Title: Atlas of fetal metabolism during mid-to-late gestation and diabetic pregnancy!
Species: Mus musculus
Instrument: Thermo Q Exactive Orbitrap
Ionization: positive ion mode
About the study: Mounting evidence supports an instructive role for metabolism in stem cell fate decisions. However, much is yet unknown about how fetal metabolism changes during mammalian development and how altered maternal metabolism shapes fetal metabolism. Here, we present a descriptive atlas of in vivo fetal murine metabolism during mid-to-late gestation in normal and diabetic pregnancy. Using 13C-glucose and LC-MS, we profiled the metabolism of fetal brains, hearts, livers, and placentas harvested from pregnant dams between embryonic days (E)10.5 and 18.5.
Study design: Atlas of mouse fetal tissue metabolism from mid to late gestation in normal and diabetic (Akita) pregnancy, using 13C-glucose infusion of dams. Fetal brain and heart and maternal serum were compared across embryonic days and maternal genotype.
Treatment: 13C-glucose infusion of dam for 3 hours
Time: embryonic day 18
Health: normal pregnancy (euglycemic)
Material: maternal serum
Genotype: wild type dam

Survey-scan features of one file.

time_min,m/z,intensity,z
16.15,424.0217,8.6e3,-
16.15,121.0187,8.2e3,-
16.15,144.1379,7.1e3,-
16.15,117.1021,6.4e3,-
16.15,300.9088,6.0e3,-
16.15,126.0547,6.0e3,-
16.21,226.9035,3.2e4,-
16.21,169.1219,2.3e4,-
16.21,290.8830,1.5e4,-
16.21,334.8727,1.4e4,-
16.21,402.0141,1.2e4,-
16.21,396.8727,9.9e3,-
16.21,306.9007,9.7e3,-
16.21,542.8551,9.5e3,-
16.21,270.8931,8.4e3,-
16.21,550.8099,8.1e3,-
16.21,294.9216,6.4e3,-
16.21,220.1767,4.6e3,-
16.26,506.8479,7.8e3,-
16.26,692.8206,6.1e3,-
16.26,484.8403,5.6e3,-
16.32,144.0651,1.4e4,-
16.32,253.1790,5.5e3,-
16.37,142.0051,3.1e4,-
16.43,105.0422,6.3e4,-
16.49,151.1113,3.2e4,-
16.55,140.9710,8.1e4,-
16.55,484.8933,7.5e4,-
16.55,256.0579,6.6e4,-
16.60,168.8877,3.9e5,-
16.60,168.9230,2.7e5,-
16.60,168.9355,9.9e4,-
16.60,274.7891,8.5e4,-
16.60,209.9718,6.9e4,-
16.60,212.0320,6.5e4,-
16.60,274.8129,5.2e4,-
16.60,106.9419,4.4e4,-
16.60,228.9504,3.7e4,-
16.66,643.8361,4.1e5,1
16.66,727.8179,3.7e5,-
16.66,169.0025,3.7e5,-
16.66,685.8268,3.7e5,-
16.66,636.7906,3.4e5,-
16.66,128.9672,3.4e5,-
16.66,168.9529,3.0e5,-
16.66,789.8182,2.8e5,-
16.66,528.8546,2.2e5,-
16.66,168.9514,2.0e5,-
16.66,234.8787,1.9e5,-
16.66,990.7534,1.7e5,-
16.66,128.9646,1.6e5,-
16.66,895.7818,1.5e5,-
16.66,873.8004,1.3e5,-
16.66,664.3460,1.3e5,2
16.66,675.3377,1.3e5,2
16.66,128.9610,1.3e5,-
16.66,937.7736,1.3e5,-
16.66,844.7732,1.2e5,-
16.66,717.3287,1.2e5,-
16.66,296.8623,1.1e5,-
16.66,706.3372,1.1e5,2
16.66,318.8793,1.1e5,-
16.66,296.9343,1.1e5,-
16.66,297.0501,1.0e5,-
16.66,979.7635,1.0e5,-
16.66,274.8604,9.9e4,-
16.66,398.8835,9.5e4,-
16.66,928.7534,9.0e4,-
16.66,318.8381,8.9e4,-
16.66,804.7541,8.6e4,-
16.66,644.3374,8.0e4,-
16.66,127.9692,8.0e4,-
16.66,885.2923,7.9e4,2
16.66,623.8269,7.7e4,-
16.66,749.7999,7.2e4,-
16.66,602.3464,6.8e4,-
16.66,296.9029,6.7e4,-
16.66,790.3203,6.6e4,-
16.66,168.9571,6.4e4,-
16.66,251.9434,6.2e4,-
16.66,770.3102,6.0e4,-
16.66,549.3648,5.5e4,-
16.66,273.9511,5.1e4,-
16.66,420.8652,4.6e4,-
16.66,169.9792,4.3e4,-
16.66,106.9599,3.4e4,-
16.66,171.0987,2.9e4,-
16.71,747.8267,4.2e5,-
16.71,946.7918,4.1e5,1
16.71,698.7908,4.1e5,-
16.71,601.8450,4.0e5,-
16.71,105.0424,3.8e5,-
16.71,906.7735,3.7e5,-
16.71,559.8540,3.6e5,-
16.71,769.8091,3.4e5,-
16.71,842.8002,3.3e5,1
16.71,147.9976,3.0e5,-
16.71,811.8001,2.6e5,-
16.71,537.8723,2.6e5,-
16.71,211.9510,2.4e5,-
